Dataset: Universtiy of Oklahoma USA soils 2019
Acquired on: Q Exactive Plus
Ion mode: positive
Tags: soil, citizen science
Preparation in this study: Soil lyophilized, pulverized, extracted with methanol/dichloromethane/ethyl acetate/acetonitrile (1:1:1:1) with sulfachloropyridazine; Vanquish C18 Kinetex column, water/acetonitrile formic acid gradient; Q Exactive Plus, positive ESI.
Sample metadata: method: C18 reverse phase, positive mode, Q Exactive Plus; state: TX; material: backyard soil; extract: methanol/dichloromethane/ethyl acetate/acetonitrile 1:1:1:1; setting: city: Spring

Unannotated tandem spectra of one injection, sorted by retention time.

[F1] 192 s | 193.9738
mz  norm. int.
56.9655  1
58.0658  26
59.0737  1
107.0493  17
135.0439  100
152.9473  1
170.9573  1

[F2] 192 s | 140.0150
mz  norm. int.
56.9654  25
57.9354  2
74.0969  100
80.9453  10
95.0858  1
98.9559  3
111.9684  2
114.0891  8
116.9656  31
116.9721  5

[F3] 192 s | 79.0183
mz  norm. int.
56.9655  100
61.0114  8
63.9983  49
65.2768  4
65.2802  4
67.5103  15
69.4764  5
72.1228  4
76.5159  6
79.0218  69

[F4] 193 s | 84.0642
mz  norm. int.
56.0502  100
57.0705  6
67.0549  2

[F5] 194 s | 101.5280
mz  norm. int.
56.9654  100
61.0078  2
70.0131  21
79.0183  56
88.0235  15

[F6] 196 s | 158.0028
mz  norm. int.
56.9654  3
60.9870  2
78.9975  24
97.0079  64
106.9921  63
120.0236  4
125.0025  100
130.0077  7
148.0181  8
158.0031  3

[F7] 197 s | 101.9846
mz  norm. int.
56.9655  100
70.0131  15
79.0183  60
88.0235  25
97.0287  1

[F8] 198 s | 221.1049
mz  norm. int.
56.9654  2
84.9601  2
90.9770  34
156.9741  13
174.9847  100
175.0272  2
179.9903  8
198.0008  46

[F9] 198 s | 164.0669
mz  norm. int.
82.0142  15
84.9600  6
100.0246  100
116.9661  5
117.9663  8
118.0350  24
123.0404  11
140.9818  18
141.0247  39
141.0502  5

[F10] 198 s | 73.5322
mz  norm. int.
55.0551  5
56.0502  100
56.0583  20
57.0342  34
63.1574  4
64.3694  4
65.3928  4
69.5895  3
71.8219  7
71.9583  4

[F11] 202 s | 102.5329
mz  norm. int.
56.9655  100
70.0131  14
79.0183  51
88.0235  26
97.0287  1

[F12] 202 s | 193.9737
mz  norm. int.
56.9655  3
58.0658  26
72.0813  2
107.0493  20
135.0440  100
136.0702  1
152.9472  2
170.9572  2
170.9729  1

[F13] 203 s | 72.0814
mz  norm. int.
53.0393  2
55.0185  1
55.0549  48
56.0501  2
57.0580  16
72.0813  100

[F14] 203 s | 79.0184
mz  norm. int.
54.8490  5
56.6598  6
56.9655  64
58.2289  5
61.0113  23
63.9983  61
66.1523  5
79.0217  100

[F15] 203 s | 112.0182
mz  norm. int.
56.9655  45
61.0402  19
68.0081  23
70.9423  6
77.0133  100
84.0813  6
86.0185  33
88.0044  6
89.0024  83
98.0075  44

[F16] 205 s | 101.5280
mz  norm. int.
56.9654  100
61.0078  2
70.0131  21
79.0183  59
88.0235  15

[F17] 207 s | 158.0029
mz  norm. int.
56.9655  4
78.9975  24
97.0079  67
106.9921  57
112.0758  3
120.0236  4
125.0025  100
130.0078  7
148.0183  8
158.0028  3

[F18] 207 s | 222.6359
mz  norm. int.
72.0813  27
158.9697  6
174.9849  4
176.9805  100
181.9858  8
193.1221  1
194.9911  13
199.9965  69
211.1278  2
212.0955  2

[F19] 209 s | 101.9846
mz  norm. int.
56.9655  100
70.0131  16
79.0183  53
88.0235  28
97.0290  1

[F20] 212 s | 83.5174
mz  norm. int.
53.0660  12
55.0550  75
56.0502  100
57.0705  17

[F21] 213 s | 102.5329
mz  norm. int.
56.9655  100
58.9615  1
68.0120  1
70.0131  12
71.0710  1
79.0183  50
88.0235  21

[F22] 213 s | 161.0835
mz  norm. int.
56.9655  33
60.9583  12
78.9502  12
84.9602  19
105.0701  5
113.9638  4
114.9707  15
120.0235  7
137.9866  26
138.0341  100

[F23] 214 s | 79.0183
mz  norm. int.
56.9654  42
61.0113  12
63.9983  51
68.4347  4
72.1252  5
75.6408  5
79.0217  100

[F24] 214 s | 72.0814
mz  norm. int.
53.0393  2
55.0185  2
55.0550  43
56.0502  2
57.0580  12
72.0813  100

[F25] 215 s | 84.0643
mz  norm. int.
55.0548  3
56.0502  100
57.0706  5
67.0548  3

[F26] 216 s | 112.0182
mz  norm. int.
56.9654  54
59.9308  7
61.0403  22
68.0080  40
70.9423  11
77.0134  100
84.0812  9
86.0184  35
89.0024  98
98.0076  60

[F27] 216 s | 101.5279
mz  norm. int.
56.9654  100
61.0078  2
70.0131  19
79.0183  55
88.0235  15

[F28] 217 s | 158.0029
mz  norm. int.
56.9654  4
78.9975  24
97.0079  66
106.9922  61
112.0758  3
120.0236  6
125.0025  100
130.0079  10
148.0182  9
158.0029  3

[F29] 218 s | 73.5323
mz  norm. int.
55.0550  6
56.0502  100
57.0342  41
57.0708  6
68.5224  4
70.8379  5
70.8412  10
71.0297  6

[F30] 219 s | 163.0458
mz  norm. int.
56.9654  5
80.9455  24
84.9602  9
98.9559  7
116.9663  40
122.0191  8
138.0340  6
139.9821  67
140.0297  100
163.0457  51

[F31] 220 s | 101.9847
mz  norm. int.
56.9655  100
70.0131  15
79.0184  53
88.0235  27

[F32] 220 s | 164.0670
mz  norm. int.
56.9656  8
82.0141  15
100.0247  100
117.9665  7
118.0351  26
120.0333  12
123.0403  14
129.0388  12
140.9824  13
141.0247  41

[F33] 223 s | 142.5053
mz  norm. int.
56.9429  4
60.9582  10
60.9870  6
72.9378  2
78.9975  14
97.0079  30
102.0132  10
113.9638  7
120.0236  100
138.0340  3

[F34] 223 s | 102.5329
mz  norm. int.
56.9655  100
70.0132  12
79.0184  47
88.0235  18

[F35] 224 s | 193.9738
mz  norm. int.
56.9654  1
58.0658  24
107.0493  17
135.0440  100
152.9473  1
170.9576  1
176.0695  1

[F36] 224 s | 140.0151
mz  norm. int.
56.9655  24
73.0448  1
74.0969  100
80.9455  5
84.9605  1
94.0655  2
112.0757  2
114.0890  9
116.9654  18
116.9726  6

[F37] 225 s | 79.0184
mz  norm. int.
52.5881  6
56.9656  13
57.2535  6
57.2930  6
61.0115  11
62.0193  7
63.9984  72
72.1247  8
75.2066  6
79.0217  100

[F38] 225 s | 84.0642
mz  norm. int.
56.0502  100
67.0548  3

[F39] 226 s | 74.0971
mz  norm. int.
56.0502  16
57.0342  5
57.0706  3
74.0969  100

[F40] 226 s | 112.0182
mz  norm. int.
56.9655  68
61.0404  32
68.0080  53
70.9425  8
77.0133  92
86.0185  36
88.0236  5
89.0023  100
97.0099  8
98.0077  83

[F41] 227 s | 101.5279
mz  norm. int.
56.9655  100
61.0078  2
70.0131  20
79.0183  56
88.0235  14

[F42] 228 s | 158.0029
mz  norm. int.
56.9655  5
78.9976  23
97.0079  68
106.9922  63
112.0757  2
120.0237  6
125.0025  100
130.0079  9
148.0184  9
158.0029  3

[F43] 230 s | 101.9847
mz  norm. int.
56.9655  100
61.0080  2
70.0131  14
79.0184  56
88.0235  29

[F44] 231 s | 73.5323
mz  norm. int.
51.6626  5
56.0502  100
57.0341  43
57.0705  7
64.4193  5
65.0502  4

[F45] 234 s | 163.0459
mz  norm. int.
80.9456  18
84.9601  9
103.0545  21
116.9663  31
122.0192  8
131.0492  28
138.0341  7
139.9820  53
140.0297  100
163.0457  53

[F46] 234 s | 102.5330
mz  norm. int.
56.9655  100
70.0130  10
79.0183  42
88.0235  21
97.0290  1

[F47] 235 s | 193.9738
mz  norm. int.
58.0658  25
59.0736  1
107.0493  19
120.0808  1
135.0440  100
152.9470  2
170.9574  1
176.0705  1

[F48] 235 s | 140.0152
mz  norm. int.
56.9655  24
57.9354  2
74.0970  100
80.9454  5
94.0654  1
97.9913  1
112.0759  1
114.0893  8
116.9654  12
116.9724  5

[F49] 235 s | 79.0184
mz  norm. int.
56.7702  5
56.9654  7
57.2090  5
59.1564  5
61.0113  20
63.9984  56
70.9542  5
71.3156  12
73.3791  5
79.0217  100

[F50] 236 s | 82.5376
mz  norm. int.
55.0549  35
56.9655  100
71.0296  80

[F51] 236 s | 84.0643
mz  norm. int.
56.0502  100
67.0548  2

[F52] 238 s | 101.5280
mz  norm. int.
56.9655  100
61.0077  2
70.0131  21
74.9758  1
79.0183  58
88.0235  16
97.9916  1

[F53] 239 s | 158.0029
mz  norm. int.
56.9654  4
78.9975  26
97.0079  72
106.9921  61
112.0761  3
120.0236  7
125.0025  100
130.0080  9
148.0182  12
158.0030  3

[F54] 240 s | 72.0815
mz  norm. int.
53.0393  1
55.0185  1
55.0549  39
56.0502  1
57.0580  10
72.0813  100

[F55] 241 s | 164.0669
mz  norm. int.
82.0142  18
100.0247  100
117.9666  5
118.0350  22
123.0403  14
140.0298  7
140.9820  10
141.0248  37
141.0504  3
164.0702  5

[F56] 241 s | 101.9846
mz  norm. int.
56.9655  100
70.0132  12
79.0184  56
88.0235  26

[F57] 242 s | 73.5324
mz  norm. int.
54.6861  5
56.0502  100
57.0342  42
57.0706  7

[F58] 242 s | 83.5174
mz  norm. int.
51.9748  16
56.0501  100
73.0440  18

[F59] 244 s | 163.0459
mz  norm. int.
80.9455  14
84.9602  7
98.9556  5
116.9663  27
122.0192  6
131.0495  3
138.0339  6
139.9820  46
140.0297  100
163.0460  46

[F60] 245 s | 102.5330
mz  norm. int.
56.9655  100
61.0080  1
70.0131  10
79.0184  43
88.0235  21

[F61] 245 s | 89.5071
mz  norm. int.
61.0290  17
70.0658  7
72.0449  9
72.0813  100

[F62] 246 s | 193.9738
mz  norm. int.
56.9655  2
58.0658  28
107.0494  18
135.0440  100
138.0550  1
149.0595  1
152.9472  2
170.9575  2
176.0705  2

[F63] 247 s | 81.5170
mz  norm. int.
56.9655  100
79.0181  7

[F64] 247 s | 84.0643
mz  norm. int.
55.0548  2
56.0502  100
67.0549  6

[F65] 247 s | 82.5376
mz  norm. int.
55.0550  76
56.9656  100
71.0296  87

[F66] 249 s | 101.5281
mz  norm. int.
56.9655  100
59.0610  1
61.0078  2
70.0131  20
79.0183  56
88.0235  15
97.9916  1

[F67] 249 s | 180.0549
mz  norm. int.
54.0346  4
56.9655  100
84.9600  2
97.9917  29
103.0071  2
116.0020  15
134.0128  2
139.0177  3
156.9744  3
174.9848  23

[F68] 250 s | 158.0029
mz  norm. int.
56.9655  5
78.9975  23
97.0079  72
106.9921  60
112.1122  4
115.0468  3
120.0237  7
125.0025  100
130.0078  11
148.0183  11

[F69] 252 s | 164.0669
mz  norm. int.
82.0142  15
100.0246  100
116.9666  4
117.9661  5
118.0350  23
123.0404  17
140.0296  7
140.9825  9
141.0247  37
164.0700  5

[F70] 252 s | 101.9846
mz  norm. int.
56.9655  100
70.0131  14
79.0183  58
88.0235  26

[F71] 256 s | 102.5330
mz  norm. int.
56.9655  100
58.9614  1
61.0077  1
70.0131  13
79.0183  43
88.0235  19

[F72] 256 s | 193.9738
mz  norm. int.
56.9655  2
58.0658  25
59.0737  1
107.0493  18
135.0440  100
138.0545  1
152.9468  2
170.9573  2
170.9727  1
176.0708  2

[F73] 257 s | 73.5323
mz  norm. int.
56.0502  100
57.0342  48
57.0706  6
71.8367  9

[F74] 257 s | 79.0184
mz  norm. int.
55.1751  5
61.0114  25
61.0615  5
63.9983  50
71.3058  8
71.3093  5
79.0216  100

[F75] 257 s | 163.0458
mz  norm. int.
80.9455  12
84.9602  6
98.9561  3
116.9662  18
117.0702  3
122.0192  8
138.0342  6
139.9821  38
140.0297  100
163.0458  58

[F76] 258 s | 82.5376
mz  norm. int.
51.9375  17
52.9301  18
55.0549  100
56.9654  89
79.0748  17

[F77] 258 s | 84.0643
mz  norm. int.
56.0502  100
67.0548  3

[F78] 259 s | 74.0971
mz  norm. int.
56.0502  14
57.0342  5
57.0706  2
74.0970  100

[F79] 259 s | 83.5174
mz  norm. int.
56.0502  100
62.9186  13
69.0894  13
71.0417  13

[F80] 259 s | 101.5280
mz  norm. int.
56.9655  100
59.0610  1
61.0079  1
70.0131  20
79.0183  56
88.0235  16
97.9916  1

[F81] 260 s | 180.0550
mz  norm. int.
54.0346  3
56.9655  100
84.9601  2
97.9916  28
105.0336  2
116.0020  15
134.0126  2
139.0179  4
156.9741  2
174.9847  17

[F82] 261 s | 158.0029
mz  norm. int.
56.9655  5
78.9975  24
97.0079  74
106.9921  60
112.1121  3
120.0237  7
125.0025  100
130.0079  12
148.0182  13
158.0030  4

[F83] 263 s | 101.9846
mz  norm. int.
56.9655  100
70.0131  16
79.0183  56
88.0235  26

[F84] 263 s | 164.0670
mz  norm. int.
82.0141  15
100.0246  100
116.9664  3
118.0351  23
120.1019  3
123.0404  19
140.0297  8
140.9819  8
141.0247  37
164.0697  5

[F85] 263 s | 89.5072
mz  norm. int.
61.0290  15
70.0656  8
72.0449  8
72.0813  100

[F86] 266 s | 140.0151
mz  norm. int.
56.9655  26
57.9355  2
74.0969  100
80.9454  1
94.0657  2
112.0758  1
114.0891  9
116.9659  7
116.9731  9
133.0083  1

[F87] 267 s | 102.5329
mz  norm. int.
56.9655  100
67.0777  1
70.0132  12
79.0184  46
88.0234  25

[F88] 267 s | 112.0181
mz  norm. int.
56.9655  44
61.0404  23
68.0081  36
77.0133  100
84.0807  8
86.0186  22
89.0022  97
98.0076  37

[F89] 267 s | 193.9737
mz  norm. int.
56.9655  2
58.0658  27
59.0737  1
107.0494  19
130.0169  1
135.0439  100
152.9469  2
170.9581  3
176.0704  2

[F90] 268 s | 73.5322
mz  norm. int.
56.0502  100
57.0342  37

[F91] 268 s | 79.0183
mz  norm. int.
60.0180  6
63.9984  57
71.3079  23
79.0217  100

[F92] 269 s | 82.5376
mz  norm. int.
55.0549  100
56.9654  46
67.0421  34

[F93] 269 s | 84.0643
mz  norm. int.
56.0502  100
57.0705  2
67.0550  3

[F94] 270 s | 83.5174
mz  norm. int.
56.0502  100
57.6002  13
60.5945  17
66.6680  13
67.7598  15
73.0442  13

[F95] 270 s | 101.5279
mz  norm. int.
56.9654  100
59.0610  1
61.0078  2
70.0131  19
79.0183  55
88.0235  15
97.9915  1

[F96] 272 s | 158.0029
mz  norm. int.
56.9655  6
78.9975  21
97.0079  70
106.9922  59
112.0756  4
112.1124  4
120.0237  7
125.0025  100
130.0078  11
148.0183  15

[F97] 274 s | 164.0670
mz  norm. int.
82.0142  21
100.0246  100
117.9663  3
118.0350  26
123.0403  19
140.0299  5
140.9821  6
141.0244  29
141.0508  3
164.0693  3

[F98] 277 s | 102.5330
mz  norm. int.
56.9655  100
59.0555  1
70.0131  11
79.0183  43
88.0235  17

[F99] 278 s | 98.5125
mz  norm. int.
56.0502  1
56.9655  100
70.0657  2

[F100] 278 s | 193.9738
mz  norm. int.
56.9656  3
58.0658  24
59.0737  1
107.0493  17
135.0440  100
152.9470  2
170.9576  2
176.0702  2
